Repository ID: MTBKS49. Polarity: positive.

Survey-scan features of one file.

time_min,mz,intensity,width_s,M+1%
13.59,759.424,1.0e2,3,-
13.59,641.274,9.3e1,24,-
13.59,699.415,8.4e1,7,-
13.59,802.460,8.0e1,4,-
13.59,901.526,7.8e1,16,44
13.59,529.352,7.7e1,5,-
13.59,882.442,7.3e1,5,-
13.59,382.166,7.3e1,16,-
13.59,704.418,6.0e1,2,-
13.59,583.403,5.6e1,12,-
13.59,798.492,5.5e1,7,-
13.59,672.413,5.5e1,8,-
13.59,762.443,5.5e1,3,-
13.59,651.387,5.4e1,5,-
13.60,788.484,1.9e2,16,34
13.60,777.418,1.5e2,5,-
13.60,609.437,1.4e2,9,-
13.60,840.527,1.2e2,6,61
13.60,802.437,1.1e2,6,-
13.60,835.448,1.1e2,25,67
13.60,601.408,1.0e2,15,-
13.60,307.218,7.8e1,14,-
13.60,463.300,7.6e1,6,-
13.60,819.432,7.5e1,6,-
13.60,786.902,7.5e1,16,-
13.61,795.363,2.1e2,7,-
13.61,687.393,1.8e2,10,44
13.61,771.483,1.6e2,18,-
13.61,851.438,9.5e1,16,-
13.61,390.164,8.9e1,15,43
13.61,447.263,8.6e1,17,-
13.61,886.548,7.8e1,11,-
13.61,777.895,7.7e1,14,60
13.61,896.418,6.8e1,7,-
13.61,608.422,6.5e1,8,-
13.61,661.410,5.4e1,5,-
13.61,847.470,2.2e2,17,-
13.61,885.559,1.8e2,11,-
13.61,545.371,1.7e2,10,-
13.61,561.375,1.4e2,9,-
